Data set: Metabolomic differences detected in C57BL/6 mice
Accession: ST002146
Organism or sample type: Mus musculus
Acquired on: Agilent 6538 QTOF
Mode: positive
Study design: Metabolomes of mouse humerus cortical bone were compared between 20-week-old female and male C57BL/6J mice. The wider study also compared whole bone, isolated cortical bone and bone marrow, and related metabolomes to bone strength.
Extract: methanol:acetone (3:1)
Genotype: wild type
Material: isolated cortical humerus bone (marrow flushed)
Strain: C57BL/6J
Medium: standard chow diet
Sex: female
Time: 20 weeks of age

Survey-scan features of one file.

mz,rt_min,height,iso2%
157.886,11.76,1.5e3,-
126.965,11.83,2.9e3,-
215.119,11.83,1.5e3,-
217.103,11.90,4.7e3,-
141.953,11.94,3.0e3,-
166.133,11.94,1.6e3,-
120.964,11.97,2.9e3,-
128.956,11.99,1.4e3,-
305.154,12.15,2.5e3,-
144.990,12.17,1.5e3,-
243.936,12.22,1.4e3,-
141.957,12.24,3.0e3,-
213.886,12.24,1.4e3,-
161.977,12.28,1.6e3,-
215.124,12.33,1.5e3,-
204.884,12.35,1.5e3,-
173.076,12.37,1.4e3,-
160.987,12.42,2.1e3,-
132.099,12.42,1.8e3,-
215.119,12.44,1.6e3,-
120.964,12.47,2.7e3,-
108.077,12.47,2.7e3,-
111.940,12.49,2.4e3,-
109.073,12.49,1.5e3,-
220.880,12.49,1.4e3,-
158.959,12.49,1.4e3,-
305.154,12.51,1.8e3,-
120.968,12.53,2.9e3,-
126.965,12.56,1.8e3,-
161.977,12.56,1.4e3,-
141.957,12.62,2.2e3,-
162.123,12.65,1.8e3,-
285.276,12.71,2.3e3,-
1559.911,12.71,1.7e3,-
161.106,12.71,1.4e3,-
139.104,12.76,2.1e3,-
150.127,12.76,1.6e3,-
150.123,12.78,2.3e3,-
114.955,12.78,2.2e3,-
140.915,12.81,1.4e3,-
590.319,12.83,1.5e3,-
108.957,12.85,2.8e3,-
141.953,12.90,2.3e3,-
204.884,12.90,1.4e3,-
166.128,12.92,1.6e3,-
114.914,12.94,2.5e3,-
148.110,12.94,2.1e3,-
181.981,12.96,1.4e3,-
160.176,12.99,1.6e3,-
126.961,13.03,1.8e3,-
108.961,13.06,3.6e3,-
120.964,13.10,2.9e3,-
161.981,13.10,1.6e3,-
109.073,13.15,1.4e3,-
121.086,13.17,1.4e3,-
245.095,13.19,1.5e3,-
126.124,13.21,1.8e3,-
100.953,13.24,7.2e3,-
166.133,13.24,2.0e3,-
114.088,13.24,1.5e3,-
215.124,13.24,1.5e3,-
297.164,13.26,1.6e3,-
100.956,13.28,5.9e3,-
174.143,13.35,2.8e3,-
141.957,13.37,2.2e3,-
141.953,13.42,2.7e3,-
107.965,13.44,6.3e3,-
204.884,13.44,1.4e3,-
137.102,13.49,3.6e3,-
148.906,13.51,1.4e3,-
126.965,13.53,1.9e3,-
215.119,13.53,1.6e3,-
161.977,13.53,1.5e3,-
108.957,13.58,2.8e3,-
114.955,13.58,2.0e3,-
217.103,13.60,4.3e3,-
120.968,13.65,3.4e3,-
102.951,13.67,1.9e3,-
108.077,13.69,2.9e3,-
134.891,13.69,2.2e3,-
301.134,13.69,1.9e3,-
132.899,13.69,1.6e3,-
133.924,13.71,1.8e3,-
166.128,13.71,1.5e3,-
109.099,13.71,1.5e3,-
141.953,13.74,3.0e3,-
120.964,13.85,2.4e3,-
141.957,13.87,2.6e3,-
111.943,13.87,1.5e3,-
1221.976,13.90,1.6e3,-
164.925,13.94,3.0e3,-
285.271,13.96,2.6e3,-
215.119,13.96,1.7e3,-
116.928,13.96,1.4e3,-
141.953,13.99,1.9e3,-
231.905,14.01,2.3e3,-
305.154,14.03,1.9e3,-
102.053,14.05,1.6e3,-
120.968,14.08,2.5e3,-
166.133,14.08,1.7e3,-
161.977,14.08,1.6e3,-
220.932,14.08,1.5e3,-
108.957,14.12,2.4e3,-
102.127,14.12,2.0e3,-
111.940,14.12,1.8e3,-
133.924,14.17,1.8e3,-
126.124,14.26,2.4e3,-
150.123,14.28,2.0e3,-
114.914,14.30,1.6e3,-
137.106,14.33,3.2e3,-
285.276,14.33,2.0e3,-
158.972,14.37,1.7e3,-
215.119,14.44,1.6e3,-
100.953,14.46,5.2e3,-
121.086,14.46,1.4e3,-
108.077,14.53,2.4e3,-
123.962,14.53,2.0e3,-
215.124,14.55,1.5e3,-
305.148,14.60,1.5e3,-
301.134,14.60,1.5e3,-
114.951,14.62,1.8e3,-
111.940,14.62,1.4e3,-
134.891,14.67,1.5e3,-
174.148,14.69,2.4e3,-
99.998,14.69,1.6e3,-
120.968,14.71,3.1e3,-
102.053,14.71,1.6e3,-
231.905,14.76,1.9e3,-
230.884,14.76,1.7e3,-
301.140,14.80,1.5e3,-
305.154,14.85,1.8e3,-
162.916,14.85,1.5e3,-
110.945,14.85,1.5e3,-
240.953,14.85,1.4e3,-
218.915,14.85,1.4e3,-
138.097,14.87,7.8e3,-
126.957,14.89,1.7e3,-
215.119,14.89,1.7e3,-
245.095,14.89,1.7e3,-
148.906,14.89,1.4e3,-
285.271,14.92,2.0e3,-
297.164,14.92,1.5e3,-
111.943,14.94,2.0e3,-
108.961,15.05,2.2e3,-
102.951,15.05,1.7e3,-
123.962,15.08,2.0e3,-
220.932,15.10,2.0e3,-
198.909,15.12,1.5e3,-
231.905,15.17,1.6e3,-
305.148,15.17,1.4e3,-
126.965,15.17,1.4e3,-
110.941,15.19,2.0e3,-
301.134,15.19,1.7e3,-
108.077,15.19,1.7e3,-
148.110,15.21,1.5e3,-
109.073,15.21,1.5e3,-
166.128,15.26,1.8e3,-
256.902,15.28,1.4e3,-
102.127,15.30,1.5e3,-
215.119,15.33,1.4e3,-
102.053,15.35,1.8e3,-
161.981,15.35,1.8e3,-
285.276,15.44,2.1e3,-
149.021,15.44,1.7e3,-
231.900,15.44,1.6e3,-
148.906,15.44,1.6e3,-
220.932,15.46,2.0e3,-
141.953,15.58,2.5e3,-
148.110,15.58,1.5e3,-
116.973,15.60,1.4e3,-
305.148,15.64,1.5e3,-
99.998,15.67,1.6e3,-
110.941,15.69,2.2e3,-
138.101,15.76,6.3e3,-
116.928,15.78,1.6e3,-
120.968,15.80,3.1e3,-
220.932,15.85,2.1e3,-
138.994,15.85,1.5e3,-
141.957,15.87,2.2e3,-
108.957,15.98,3.0e3,-
161.977,16.01,1.5e3,-
120.968,16.03,2.5e3,-
141.953,16.05,2.2e3,-
240.953,16.10,1.5e3,-
158.976,16.10,1.4e3,-
1243.969,16.14,1.7e3,-
215.119,16.14,1.5e3,-
245.095,16.19,1.8e3,-
240.958,16.19,1.5e3,-
297.164,16.21,1.7e3,-
110.067,16.23,2.6e3,-
141.957,16.23,2.5e3,-
138.097,16.26,5.3e3,-
285.276,16.26,2.7e3,-
160.176,16.26,1.6e3,-
193.991,16.26,1.6e3,-
174.148,16.30,2.0e3,-
164.925,16.30,1.9e3,-
120.968,16.32,1.9e3,-
102.937,16.32,1.5e3,-
147.087,16.37,3.2e3,-
226.948,16.37,2.5e3,-
218.915,16.37,1.4e3,-
220.927,16.46,1.9e3,-
215.119,16.48,1.6e3,-
120.964,16.51,3.4e3,-
116.973,16.51,1.8e3,-
301.140,16.51,1.5e3,-
161.977,16.60,1.7e3,-
217.103,16.62,3.7e3,-
138.101,16.64,5.3e3,-
176.926,16.64,1.5e3,-
214.136,16.64,1.5e3,-
158.976,16.67,1.8e3,-
305.148,16.67,1.4e3,-
198.909,16.71,2.1e3,-
120.964,16.82,2.3e3,-
143.995,16.85,2.0e3,-
150.123,16.85,1.6e3,-
285.271,16.87,2.5e3,-
294.896,16.87,2.1e3,-
160.176,16.87,1.4e3,-
137.102,16.87,1.4e3,-
110.941,16.91,2.4e3,-
120.968,16.94,3.7e3,-
217.097,16.96,3.9e3,-
108.957,16.96,2.5e3,-
215.119,16.96,1.7e3,-
147.028,17.10,3.4e3,-
108.961,17.10,2.4e3,-
164.992,17.10,1.7e3,-
136.057,17.12,3.1e3,-
240.958,17.16,1.7e3,-
141.953,17.19,3.0e3,-
137.106,17.19,2.0e3,-
110.945,17.19,1.8e3,-
108.957,17.21,2.9e3,-
215.119,17.21,1.7e3,-
102.951,17.21,1.7e3,-
231.905,17.26,2.1e3,-
195.909,17.26,1.8e3,-
244.915,17.30,4.3e3,-
110.941,17.30,2.0e3,-
108.080,17.32,1.7e3,-
226.901,17.37,1.9e3,-
137.106,17.39,1.7e3,-
164.925,17.41,1.5e3,-
102.937,17.44,2.7e3,-
126.965,17.44,1.7e3,-
297.164,17.44,1.5e3,-
174.143,17.46,2.9e3,-
168.933,17.48,3.3e3,-
111.940,17.48,2.3e3,-
220.927,17.48,1.6e3,-
193.923,17.55,1.8e3,-
231.900,17.55,1.4e3,-
120.968,17.57,4.4e3,-
134.891,17.57,2.2e3,-
240.958,17.60,1.7e3,-
243.936,17.62,1.4e3,-
218.915,17.64,1.4e3,-
99.998,17.66,2.3e3,-
150.123,17.69,1.4e3,-
148.906,17.71,1.6e3,-
143.995,17.73,2.2e3,-
231.905,17.80,1.7e3,-
215.119,17.80,1.5e3,-
1521.954,17.80,1.4e3,-
158.976,17.82,2.7e3,-
111.943,17.82,1.6e3,-
245.095,17.82,1.5e3,-
178.024,17.82,1.5e3,-
99.998,17.87,2.0e3,-
193.923,17.91,2.4e3,-
114.088,17.91,1.4e3,-
243.936,17.94,1.4e3,-
285.276,17.98,3.2e3,-
297.164,18.00,1.7e3,-
108.077,18.03,1.5e3,-
123.962,18.05,5.4e3,-
217.097,18.05,3.9e3,-
231.905,18.05,1.6e3,-
204.884,18.07,1.6e3,-
138.097,18.10,2.7e3,-
158.972,18.10,2.5e3,-
108.957,18.12,4.3e3,-
226.948,18.14,2.1e3,-
152.115,18.14,1.4e3,-
220.932,18.21,2.5e3,-
160.982,18.23,2.3e3,-
120.968,18.28,6.8e3,-
150.912,18.30,1.7e3,-
137.106,18.32,1.9e3,-
140.956,18.37,9.7e3,-
181.981,18.37,7.0e3,-
99.998,18.37,2.0e3,-
126.957,18.37,1.8e3,-
285.271,18.39,2.8e3,-
123.962,18.44,6.7e3,-
294.896,18.44,2.2e3,-
193.928,18.46,2.9e3,-
132.899,18.46,2.4e3,-
110.067,18.46,2.2e3,-
217.103,18.48,4.5e3,-
134.891,18.48,3.2e3,-
217.097,18.50,3.9e3,-
130.998,18.53,2.9e3,-
208.906,18.55,1.6e3,-
133.008,18.55,1.4e3,-
226.948,18.57,2.0e3,-
148.906,18.57,1.6e3,-
138.994,18.59,2.5e3,-
152.901,18.62,3.4e3,-
141.957,18.66,9.8e3,-
178.024,18.66,1.8e3,-
220.932,18.73,1.9e3,-
214.915,18.75,4.2e3,-
226.948,18.75,2.0e3,-
150.912,18.75,1.8e3,-
116.973,18.78,4.9e3,-
266.954,18.80,1.9e3,-
231.905,18.80,1.5e3,-
231.249,18.84,1.7e3,-
108.077,18.84,1.6e3,-
193.928,18.87,3.7e3,-
168.951,18.87,3.1e3,-
204.889,18.87,1.7e3,-
193.923,18.89,2.6e3,-
1559.910,18.89,1.5e3,-
270.912,18.91,1.8e3,-
110.941,18.94,5.0e3,-
137.962,18.94,3.5e3,-
236.851,18.94,1.4e3,-
100.953,18.96,7.6e3,-
172.856,18.96,2.1e3,-
301.134,18.96,1.8e3,-
137.106,18.96,1.6e3,-
128.948,18.98,3.5e3,-
1243.958,18.98,2.6e3,-
133.004,19.03,1.7e3,-
208.911,19.03,1.4e3,-
166.936,19.05,3.5e3,-
1259.932,19.05,2.2e3,-
240.958,19.07,1.9e3,-
114.088,19.07,1.7e3,-
150.912,19.09,1.7e3,-
230.884,19.12,5.0e3,-
158.972,19.12,3.4e3,-
130.922,19.12,3.2e3,-
231.905,19.12,1.6e3,-
215.119,19.12,1.5e3,-
192.937,19.14,4.9e3,-
132.899,19.14,3.6e3,-
193.923,19.16,3.4e3,-
130.998,19.19,2.7e3,-
107.947,19.21,7.6e3,-
168.951,19.21,3.0e3,-
204.889,19.21,1.5e3,-
195.909,19.23,2.8e3,-
240.953,19.23,2.5e3,-
115.956,19.25,8.8e3,-
174.148,19.25,2.4e3,-
139.959,19.25,1.5e3,-
141.957,19.28,1.0e4,-
149.901,19.28,2.1e3,-
105.008,19.28,1.9e3,-
239.234,19.28,1.5e3,-
117.931,19.30,3.3e3,-
111.943,19.30,2.6e3,-
246.857,19.30,2.4e3,-
150.933,19.34,2.1e3,-
138.101,19.34,2.0e3,-
108.957,19.37,3.7e3,-
414.266,19.37,1.5e3,-
164.992,19.39,2.7e3,-
137.102,19.39,1.5e3,-
114.955,19.41,4.6e3,-
134.891,19.41,4.3e3,-
193.928,19.41,3.2e3,-
107.006,19.43,3.0e3,-
99.998,19.43,2.0e3,-
121.968,19.43,1.5e3,-
141.953,19.46,8.3e3,-
172.856,19.46,1.8e3,-
162.903,19.48,1.5e3,-
130.998,19.53,3.1e3,-
150.929,19.55,2.1e3,-
148.906,19.55,1.6e3,-
120.968,19.57,7.9e3,-
100.953,19.59,7.2e3,-
111.943,19.59,2.5e3,-
226.948,19.59,1.9e3,-
109.099,19.59,1.7e3,-
126.965,19.62,2.1e3,-
208.906,19.62,2.0e3,-
138.097,19.62,1.9e3,-
217.097,19.64,3.9e3,-
158.976,19.64,2.9e3,-
133.924,19.66,3.4e3,-
125.087,19.68,2.0e3,-
